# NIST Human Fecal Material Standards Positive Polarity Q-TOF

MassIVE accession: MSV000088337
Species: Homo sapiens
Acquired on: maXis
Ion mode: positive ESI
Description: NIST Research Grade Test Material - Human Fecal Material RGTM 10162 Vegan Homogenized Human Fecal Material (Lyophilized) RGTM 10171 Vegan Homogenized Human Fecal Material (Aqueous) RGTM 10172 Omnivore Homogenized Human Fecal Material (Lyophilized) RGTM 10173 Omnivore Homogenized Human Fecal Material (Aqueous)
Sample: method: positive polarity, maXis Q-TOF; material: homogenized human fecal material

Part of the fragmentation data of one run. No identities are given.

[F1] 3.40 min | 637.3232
343.166:430 344.173:999 345.177:224 469.257:204 470.261:76 512.239:142 513.243:46 637.323:424

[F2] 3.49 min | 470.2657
110.071:45 126.091:60 156.078:71 166.086:107 180.102:88 285.160:69 344.174:221 345.182:999 346.186:236 468.306:76 470.266:488

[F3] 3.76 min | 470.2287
180.102:179 345.145:999 346.148:235

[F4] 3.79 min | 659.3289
126.091:78 166.087:136 180.103:306 182.082:69 206.081:121 209.130:193 236.093:266 266.103:193 280.082:475 289.157:131 291.171:104 294.099:345 295.165:82 296.112:80 301.155:81 303.171:615 304.175:95 305.185:117 308.115:84 324.111:71 333.145:161 360.147:73 400.225:73 415.190:130 433.199:999 434.201:265 458.229:132 482.227:80 498.222:70 500.241:161 503.240:79 516.231:69 518.251:347 519.250:94 536.258:201 643.334:82

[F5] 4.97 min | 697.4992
307.225:219 308.229:45 411.251:160 412.255:43 413.266:999 414.270:267 415.275:44

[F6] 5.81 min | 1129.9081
323.274:41 341.285:127 359.295:999 360.298:256

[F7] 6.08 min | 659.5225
323.256:125 359.256:999 360.260:241

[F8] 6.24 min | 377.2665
81.032:57 81.072:102 109.102:54 360.325:118 361.335:46 375.251:186 375.298:89 377.269:999

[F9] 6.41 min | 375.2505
93.067:109 113.060:123 119.084:118 120.080:86 129.071:79 131.086:54 133.100:113 135.117:83 147.116:74 179.140:65 197.085:55 257.228:55 373.228:127 373.276:59 375.252:999

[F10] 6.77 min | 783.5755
401.267:335 402.270:104 403.282:999 404.286:263 405.292:55

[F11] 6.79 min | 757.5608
377.267:981 378.270:235 401.267:270 402.270:67 403.282:999 404.286:264 405.293:56

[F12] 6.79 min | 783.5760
401.267:298 402.270:85 403.282:999 404.285:262 405.293:61

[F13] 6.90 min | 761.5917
377.267:93 378.270:71 379.281:44 381.298:102 401.268:77 403.283:999 404.286:343 405.293:87

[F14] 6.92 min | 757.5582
377.267:388 378.271:93 379.282:57 401.267:134 403.282:999 404.286:224

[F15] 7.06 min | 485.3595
203.070:13 209.077:20 227.105:43 265.179:14 295.154:23 319.263:14 449.341:13 467.350:20 482.368:55 483.344:300 483.376:166 485.360:999

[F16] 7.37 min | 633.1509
73.046:27 158.962:16 223.065:118 224.066:79 225.045:43 225.063:63 226.045:19 226.954:23 227.039:20 268.997:39 283.050:25 285.010:49 286.009:35 287.005:73 299.063:74 300.066:48 301.061:67 327.230:22 329.248:37 333.122:18 355.069:92 356.071:86 357.069:201 358.070:36 359.033:22 359.070:17 360.030:32 361.025:57 371.103:25 373.096:42 374.086:20 431.086:16 630.428:17 630.479:53 631.482:39 633.151:999

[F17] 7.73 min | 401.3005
264.870:29 398.340:41 399.312:131 401.302:999

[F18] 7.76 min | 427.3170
90.976:242 123.040:54 158.964:442 184.889:47 226.951:248 237.111:77 242.848:44 425.251:52 425.355:51 427.317:999

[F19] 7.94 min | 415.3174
171.005:34 345.237:196 346.240:44 413.298:57 415.315:999

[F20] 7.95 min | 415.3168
149.023:57 345.237:172 413.275:43 413.325:116 415.318:999

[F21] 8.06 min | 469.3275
104.992:502 123.040:78 133.023:43 200.953:154 235.127:52 295.151:68 345.242:65 409.304:237 467.263:43 469.327:999

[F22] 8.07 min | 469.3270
104.992:683 123.046:81 179.070:50 181.081:65 195.104:42 200.953:238 237.109:50 237.137:42 295.153:59 345.240:51 409.312:183 410.308:63 469.326:999

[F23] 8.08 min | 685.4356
216.922:7 226.954:10 345.239:16 683.429:6 683.587:9 683.633:6 685.437:999

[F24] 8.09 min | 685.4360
216.923:6 226.955:6 345.238:11 683.636:7 685.437:999

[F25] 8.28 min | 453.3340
104.991:45 184.889:52 187.037:999 188.039:146 351.175:40 451.264:57 453.337:95

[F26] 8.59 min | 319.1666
107.060:65 184.889:266 213.115:103 278.146:54 319.168:999
